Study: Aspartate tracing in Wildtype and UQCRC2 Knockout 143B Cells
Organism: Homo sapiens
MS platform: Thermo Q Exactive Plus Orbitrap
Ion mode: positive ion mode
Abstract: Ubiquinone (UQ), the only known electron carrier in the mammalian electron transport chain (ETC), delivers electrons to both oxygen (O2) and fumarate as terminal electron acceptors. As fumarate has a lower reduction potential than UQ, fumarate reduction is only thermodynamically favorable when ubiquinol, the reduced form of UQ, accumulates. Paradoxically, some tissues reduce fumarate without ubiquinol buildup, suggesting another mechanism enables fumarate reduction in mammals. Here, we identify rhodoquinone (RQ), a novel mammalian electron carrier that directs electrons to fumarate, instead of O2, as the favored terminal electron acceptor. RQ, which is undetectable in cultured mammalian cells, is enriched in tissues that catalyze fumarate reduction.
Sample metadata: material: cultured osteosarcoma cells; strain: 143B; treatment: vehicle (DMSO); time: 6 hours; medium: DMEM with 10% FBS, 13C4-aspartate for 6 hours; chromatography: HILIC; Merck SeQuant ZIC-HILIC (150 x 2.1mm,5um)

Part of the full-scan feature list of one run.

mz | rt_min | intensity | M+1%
213.112 | 3.61 | 3.7e4 | -
116.071 | 3.64 | 2.2e5 | -
444.404 | 3.64 | 5.0e4 | -
92.071 | 3.64 | 3.4e4 | -
733.555 | 3.64 | 3.3e4 | -
210.112 | 3.66 | 4.6e4 | -
207.017 | 3.66 | 4.2e4 | -
227.175 | 3.66 | 4.1e4 | -
206.117 | 3.66 | 3.5e4 | -
148.112 | 3.66 | 3.4e4 | -
369.351 | 3.66 | 3.1e4 | -
165.102 | 3.69 | 3.7e4 | -
230.173 | 3.71 | 5.6e4 | -
161.107 | 3.71 | 5.4e4 | -
335.279 | 3.71 | 4.9e4 | -
126.066 | 3.71 | 3.9e4 | -
384.221 | 3.71 | 3.1e4 | -
124.076 | 3.74 | 2.8e5 | -
196.077 | 3.74 | 1.3e5 | -
86.006 | 3.74 | 6.3e4 | -
304.299 | 3.74 | 4.8e4 | -
290.074 | 3.74 | 4.7e4 | -
195.138 | 3.74 | 3.9e4 | -
716.435 | 3.74 | 3.8e4 | -
184.133 | 3.74 | 3.6e4 | -
125.096 | 3.74 | 3.0e4 | -
229.154 | 3.76 | 9.0e4 | -
400.243 | 3.76 | 8.2e4 | -
171.156 | 3.76 | 6.0e4 | -
161.111 | 3.76 | 5.5e4 | -
214.159 | 3.76 | 3.9e4 | -
198.112 | 3.76 | 3.3e4 | -
121.040 | 3.78 | 2.2e5 | -
263.081 | 3.78 | 1.7e5 | -
171.078 | 3.78 | 6.9e4 | -
274.055 | 3.78 | 5.7e4 | -
106.065 | 3.78 | 5.5e4 | -
115.112 | 3.78 | 4.7e4 | -
256.175 | 3.78 | 4.3e4 | -
200.128 | 3.78 | 3.3e4 | -
222.149 | 3.81 | 4.2e4 | -
140.126 | 3.81 | 3.9e4 | -
231.149 | 3.81 | 3.8e4 | -
212.164 | 3.81 | 3.4e4 | -
147.984 | 3.81 | 3.2e4 | -
173.165 | 3.81 | 2.7e4 | -
230.248 | 3.83 | 6.1e4 | -
758.567 | 3.83 | 5.3e4 | -
352.305 | 3.83 | 4.7e4 | -
444.404 | 3.83 | 4.5e4 | -
804.487 | 3.83 | 4.5e4 | -
157.988 | 3.83 | 4.4e4 | -
216.123 | 3.83 | 3.8e4 | -
207.017 | 3.83 | 3.3e4 | -
227.127 | 3.83 | 3.1e4 | -
111.081 | 3.83 | 3.1e4 | -
160.116 | 3.83 | 3.0e4 | -
708.510 | 3.86 | 3.7e4 | -
109.065 | 3.86 | 3.3e4 | -
98.072 | 3.86 | 3.1e4 | -
175.112 | 3.86 | 2.6e4 | -
150.055 | 3.88 | 2.6e5 | -
210.112 | 3.88 | 4.0e4 | -
168.065 | 3.91 | 1.9e5 | -
127.112 | 3.91 | 4.5e4 | -
250.201 | 3.91 | 4.0e4 | -
273.070 | 3.93 | 5.7e4 | -
134.071 | 3.93 | 4.5e4 | -
267.143 | 3.93 | 3.6e4 | -
366.210 | 3.93 | 3.1e4 | -
517.429 | 3.93 | 3.1e4 | -
252.144 | 3.93 | 3.0e4 | -
82.066 | 3.93 | 2.9e4 | -
124.039 | 3.95 | 2.0e5 | -
393.297 | 3.95 | 4.9e4 | -
192.175 | 3.95 | 3.7e4 | -
99.092 | 3.95 | 3.5e4 | -
452.279 | 3.95 | 3.0e4 | -
163.123 | 3.95 | 2.8e4 | -
156.981 | 3.95 | 2.8e4 | -
228.268 | 3.98 | 7.7e4 | -
120.089 | 3.98 | 4.3e4 | -
184.133 | 3.98 | 3.6e4 | -
470.420 | 3.98 | 2.8e4 | -
611.184 | 4.00 | 6.5e4 | -
193.095 | 4.00 | 4.6e4 | -
165.091 | 4.00 | 3.9e4 | -
177.127 | 4.00 | 3.7e4 | -
157.097 | 4.03 | 5.6e4 | -
209.154 | 4.03 | 3.7e4 | -
275.091 | 4.03 | 3.4e4 | -
264.085 | 4.03 | 3.4e4 | -
537.165 | 4.03 | 2.9e4 | -
121.028 | 4.05 | 3.2e4 | -
93.041 | 4.05 | 3.1e4 | -
88.079 | 4.08 | 7.9e4 | -
212.081 | 4.08 | 5.2e4 | -
212.033 | 4.08 | 5.1e4 | -
141.102 | 4.08 | 4.2e4 | -
358.233 | 4.08 | 3.5e4 | -
93.070 | 4.08 | 3.2e4 | -
235.913 | 4.10 | 3.0e4 | -
832.237 | 4.10 | 3.0e4 | -
270.214 | 4.12 | 5.8e4 | -
124.041 | 4.12 | 3.0e4 | -
244.097 | 4.15 | 3.7e4 | -
139.086 | 4.15 | 3.4e4 | -
200.237 | 4.15 | 3.0e4 | -
128.954 | 4.17 | 6.1e4 | -
458.383 | 4.17 | 4.3e4 | -
197.128 | 4.17 | 4.2e4 | -
212.109 | 4.17 | 3.9e4 | -
335.105 | 4.20 | 1.2e5 | -
364.226 | 4.20 | 4.4e4 | -
270.279 | 4.20 | 4.1e4 | -
109.065 | 4.20 | 3.3e4 | -
147.055 | 4.22 | 5.8e4 | -
171.185 | 4.22 | 4.6e4 | -
89.073 | 4.22 | 4.5e4 | -
237.184 | 4.22 | 3.3e4 | -
143.081 | 4.22 | 2.8e4 | -
153.138 | 4.25 | 4.7e4 | -
125.096 | 4.25 | 4.0e4 | -
225.138 | 4.25 | 3.9e4 | -
105.111 | 4.25 | 3.6e4 | -
198.149 | 4.25 | 3.5e4 | -
233.915 | 4.25 | 3.2e4 | -
245.165 | 4.25 | 2.9e4 | -
161.107 | 4.25 | 2.8e4 | -
137.060 | 4.25 | 2.5e4 | -
141.983 | 4.27 | 3.5e4 | -
203.102 | 4.29 | 5.6e4 | -
99.056 | 4.29 | 4.9e4 | -
235.205 | 4.29 | 4.3e4 | -
75.094 | 4.29 | 4.1e4 | -
295.227 | 4.29 | 3.8e4 | -
98.072 | 4.29 | 3.1e4 | -
104.037 | 4.29 | 2.9e4 | -
304.190 | 4.32 | 5.2e4 | -
148.076 | 4.32 | 4.3e4 | -
151.112 | 4.32 | 4.3e4 | -
105.074 | 4.32 | 3.6e4 | -
132.089 | 4.34 | 1.1e5 | -
286.958 | 4.34 | 5.0e4 | -
103.087 | 4.34 | 3.0e4 | -
255.231 | 4.34 | 2.6e4 | -
165.091 | 4.37 | 4.6e4 | -
130.050 | 4.37 | 4.5e4 | -
165.102 | 4.37 | 4.0e4 | -
164.067 | 4.37 | 3.8e4 | -
177.091 | 4.37 | 3.8e4 | -
260.160 | 4.39 | 4.9e4 | -
125.038 | 4.39 | 4.3e4 | -
192.986 | 4.41 | 1.4e5 | -
172.097 | 4.41 | 1.0e5 | -
260.194 | 4.41 | 6.9e4 | -
206.117 | 4.41 | 4.6e4 | -
282.154 | 4.41 | 4.1e4 | -
206.154 | 4.41 | 4.0e4 | -
268.139 | 4.41 | 3.9e4 | -
151.086 | 4.41 | 3.7e4 | -
324.091 | 4.44 | 1.9e5 | -
160.097 | 4.44 | 1.3e5 | -
239.981 | 4.44 | 1.2e5 | -
220.223 | 4.44 | 9.6e4 | -
483.192 | 4.44 | 9.5e4 | -
220.095 | 4.44 | 7.0e4 | -
220.013 | 4.44 | 6.3e4 | -
317.064 | 4.44 | 5.6e4 | -
194.983 | 4.44 | 4.6e4 | -
186.149 | 4.44 | 4.3e4 | -
429.029 | 4.44 | 3.7e4 | -
126.066 | 4.44 | 3.4e4 | -
244.104 | 4.46 | 9.6e4 | -
206.067 | 4.46 | 7.9e4 | -
495.148 | 4.46 | 6.5e4 | -
257.149 | 4.46 | 6.2e4 | -
95.049 | 4.46 | 5.7e4 | -
226.125 | 4.46 | 5.6e4 | -
284.961 | 4.46 | 5.2e4 | -
217.106 | 4.46 | 3.9e4 | -
225.138 | 4.46 | 3.9e4 | -
72.045 | 4.49 | 1.5e5 | -
245.117 | 4.49 | 9.1e4 | -
369.149 | 4.49 | 8.6e4 | -
283.114 | 4.49 | 8.1e4 | -
462.213 | 4.49 | 7.0e4 | -
308.091 | 4.49 | 5.2e4 | -
183.095 | 4.49 | 5.1e4 | -
134.118 | 4.49 | 4.4e4 | -
217.118 | 4.49 | 4.3e4 | -
199.096 | 4.49 | 3.9e4 | -
170.165 | 4.49 | 3.7e4 | -
220.135 | 4.51 | 1.5e5 | -
220.096 | 4.51 | 1.5e5 | -
220.083 | 4.51 | 1.2e5 | -
264.081 | 4.51 | 1.1e5 | -
220.090 | 4.51 | 9.6e4 | -
220.148 | 4.51 | 8.9e4 | -
259.077 | 4.51 | 7.8e4 | -
105.111 | 4.51 | 7.6e4 | -
323.095 | 4.51 | 5.7e4 | -
734.568 | 4.51 | 4.3e4 | -
129.066 | 4.51 | 4.2e4 | -
708.510 | 4.51 | 3.8e4 | -
219.142 | 4.53 | 2.2e5 | -
156.102 | 4.53 | 1.7e5 | -
142.086 | 4.53 | 1.2e5 | -
469.195 | 4.53 | 8.9e4 | -
115.087 | 4.53 | 7.7e4 | -
175.096 | 4.53 | 6.8e4 | -
214.180 | 4.53 | 5.3e4 | -
243.097 | 4.53 | 4.7e4 | -
251.185 | 4.53 | 4.5e4 | -
174.112 | 4.56 | 2.7e5 | -
447.214 | 4.56 | 2.2e5 | 24
124.076 | 4.56 | 2.0e5 | -
116.034 | 4.56 | 1.9e5 | -
353.116 | 4.56 | 9.6e4 | -
461.196 | 4.56 | 8.5e4 | -
98.024 | 4.56 | 8.1e4 | -
156.050 | 4.56 | 7.3e4 | -
685.202 | 4.56 | 6.5e4 | -
249.185 | 4.56 | 5.6e4 | -
228.103 | 4.56 | 5.2e4 | -
91.059 | 4.56 | 5.0e4 | -
98.097 | 4.56 | 4.6e4 | -
222.148 | 4.56 | 4.1e4 | -
267.143 | 4.56 | 3.2e4 | -
461.210 | 4.58 | 2.7e5 | -
178.123 | 4.58 | 1.9e5 | -
223.125 | 4.58 | 1.1e5 | -
154.086 | 4.58 | 7.9e4 | -
446.217 | 4.58 | 7.9e4 | -
265.175 | 4.58 | 7.1e4 | -
149.096 | 4.58 | 6.6e4 | -
333.176 | 4.58 | 5.8e4 | -
159.157 | 4.58 | 5.1e4 | -
200.237 | 4.58 | 4.3e4 | -
220.152 | 4.61 | 1.6e5 | -
220.097 | 4.61 | 9.7e4 | -
215.139 | 4.61 | 9.4e4 | -
492.272 | 4.61 | 7.8e4 | -
183.101 | 4.61 | 7.8e4 | -
260.072 | 4.61 | 6.4e4 | -
120.066 | 4.61 | 5.8e4 | -
332.185 | 4.61 | 5.1e4 | -
182.118 | 4.61 | 4.8e4 | -
117.091 | 4.61 | 4.0e4 | -
141.102 | 4.61 | 3.9e4 | -
212.087 | 4.63 | 1.4e5 | -
186.185 | 4.63 | 8.8e4 | -
186.221 | 4.63 | 5.6e4 | -
75.094 | 4.63 | 5.6e4 | -
686.200 | 4.63 | 4.7e4 | -
184.101 | 4.63 | 4.5e4 | -
405.199 | 4.63 | 4.2e4 | -
213.184 | 4.63 | 3.8e4 | -
198.087 | 4.65 | 2.5e5 | -
220.226 | 4.65 | 7.5e4 | -
319.222 | 4.65 | 7.1e4 | -
475.169 | 4.65 | 7.0e4 | -
171.100 | 4.65 | 6.7e4 | -
192.102 | 4.65 | 6.0e4 | -
173.155 | 4.65 | 5.7e4 | -
212.127 | 4.65 | 5.6e4 | -
407.165 | 4.65 | 5.2e4 | -
453.187 | 4.68 | 2.3e5 | -
115.063 | 4.68 | 1.3e5 | -
161.096 | 4.68 | 1.2e5 | -
137.046 | 4.68 | 8.4e4 | -
146.117 | 4.68 | 7.8e4 | -
136.048 | 4.68 | 7.7e4 | -
171.157 | 4.68 | 7.2e4 | -
86.006 | 4.68 | 6.8e4 | -
151.075 | 4.68 | 5.7e4 | -
227.138 | 4.68 | 5.6e4 | -
187.108 | 4.68 | 5.4e4 | -
214.159 | 4.68 | 4.7e4 | -
120.075 | 4.70 | 2.0e5 | -
325.153 | 4.70 | 1.7e5 | -
166.077 | 4.70 | 1.6e5 | -
220.082 | 4.70 | 7.3e4 | -
253.216 | 4.70 | 5.8e4 | -
176.143 | 4.70 | 5.7e4 | -
237.087 | 4.73 | 9.1e4 | -
256.263 | 4.73 | 7.5e4 | -
161.132 | 4.73 | 6.5e4 | -
171.142 | 4.73 | 5.4e4 | -
229.235 | 4.73 | 5.2e4 | -
170.165 | 4.73 | 3.9e4 | -
520.332 | 4.73 | 3.2e4 | -
166.098 | 4.75 | 1.1e5 | -
166.107 | 4.75 | 6.8e4 | -
270.214 | 4.75 | 6.8e4 | -
353.134 | 4.75 | 5.1e4 | -
181.059 | 4.75 | 5.0e4 | -
204.138 | 4.75 | 4.9e4 | -
86.060 | 4.77 | 2.5e5 | -
93.070 | 4.77 | 1.7e5 | -
116.062 | 4.77 | 8.7e4 | -
120.093 | 4.77 | 8.2e4 | -
180.138 | 4.77 | 7.4e4 | -
488.394 | 4.77 | 5.6e4 | -
90.018 | 4.77 | 4.7e4 | -
147.080 | 4.77 | 4.6e4 | -
151.112 | 4.77 | 4.0e4 | -
788.611 | 4.77 | 3.8e4 | -
155.043 | 4.77 | 3.8e4 | -
102.047 | 4.80 | 1.3e5 | -
119.073 | 4.80 | 1.3e5 | -
105.070 | 4.80 | 1.2e5 | -
132.052 | 4.80 | 9.2e4 | -
732.551 | 4.80 | 7.6e4 | -
77.039 | 4.80 | 6.1e4 | -
135.117 | 4.80 | 4.8e4 | -
182.118 | 4.80 | 4.1e4 | -
429.278 | 4.80 | 3.9e4 | -
249.184 | 4.80 | 3.3e4 | -
190.086 | 4.82 | 2.4e5 | -
383.217 | 4.82 | 1.2e5 | -
387.084 | 4.82 | 1.1e5 | -
171.076 | 4.82 | 9.9e4 | -
132.065 | 4.82 | 6.8e4 | -
548.295 | 4.82 | 6.0e4 | -
242.175 | 4.82 | 5.1e4 | -
287.080 | 4.82 | 5.0e4 | -
242.284 | 4.82 | 4.6e4 | -
127.073 | 4.82 | 3.8e4 | -
185.111 | 4.85 | 2.5e5 | -
157.170 | 4.85 | 2.3e5 | -
133.076 | 4.85 | 2.2e5 | -
167.083 | 4.85 | 2.1e5 | -
144.081 | 4.85 | 2.0e5 | -
156.157 | 4.85 | 1.8e5 | -
103.956 | 4.85 | 1.5e5 | -
290.074 | 4.85 | 8.7e4 | -
258.196 | 4.85 | 7.8e4 | -
734.566 | 4.85 | 6.1e4 | -
105.954 | 4.85 | 5.9e4 | -
105.111 | 4.85 | 5.7e4 | -
787.601 | 4.85 | 5.3e4 | -
153.139 | 4.85 | 5.3e4 | -
399.142 | 4.85 | 5.1e4 | -
79.055 | 4.85 | 5.0e4 | -
197.165 | 4.85 | 5.0e4 | -
194.154 | 4.85 | 4.9e4 | -
209.107 | 4.85 | 4.9e4 | -
251.185 | 4.85 | 4.4e4 | -
82.066 | 4.85 | 4.2e4 | -
196.118 | 4.85 | 3.5e4 | -
200.092 | 4.87 | 8.4e4 | -
188.068 | 4.87 | 7.8e4 | -
105.045 | 4.87 | 7.2e4 | -
746.603 | 4.87 | 6.8e4 | -
226.180 | 4.87 | 6.4e4 | -
170.165 | 4.87 | 6.0e4 | -
129.139 | 4.87 | 5.2e4 | -
256.175 | 4.87 | 4.9e4 | -
158.117 | 4.89 | 2.3e5 | -
166.092 | 4.89 | 2.0e5 | -
518.213 | 4.89 | 8.4e4 | -
212.081 | 4.89 | 7.9e4 | -
409.066 | 4.89 | 7.5e4 | -
420.331 | 4.89 | 7.0e4 | -
244.063 | 4.89 | 5.4e4 | -
217.027 | 4.89 | 4.9e4 | -
229.154 | 4.89 | 4.6e4 | -
704.577 | 4.89 | 4.3e4 | -
235.117 | 4.89 | 3.3e4 | -
185.082 | 4.89 | 3.3e4 | -
210.050 | 4.92 | 2.5e5 | -
536.394 | 4.92 | 8.9e4 | -
782.566 | 4.92 | 5.3e4 | -
120.039 | 4.92 | 5.2e4 | -
808.581 | 4.92 | 4.9e4 | -
760.460 | 4.92 | 4.6e4 | -
183.095 | 4.92 | 4.5e4 | -
125.096 | 4.92 | 3.9e4 | -
148.076 | 4.94 | 8.2e4 | -
88.073 | 4.94 | 6.9e4 | -
404.217 | 4.94 | 6.7e4 | -
276.144 | 4.94 | 5.2e4 | -
174.149 | 4.94 | 4.0e4 | -
173.155 | 4.94 | 4.0e4 | -
151.086 | 4.94 | 3.3e4 | -
209.068 | 4.97 | 7.7e4 | -
758.567 | 4.97 | 6.8e4 | -
198.128 | 4.97 | 6.3e4 | -
223.169 | 4.97 | 5.5e4 | -
209.154 | 4.97 | 4.7e4 | -
256.169 | 4.97 | 4.4e4 | -
663.452 | 4.97 | 4.4e4 | -
98.097 | 4.97 | 4.2e4 | -
141.102 | 4.97 | 4.1e4 | -
75.094 | 4.97 | 3.7e4 | -
198.112 | 4.97 | 3.3e4 | -
212.080 | 4.99 | 7.3e4 | -
421.137 | 4.99 | 6.5e4 | -
229.082 | 4.99 | 6.2e4 | -
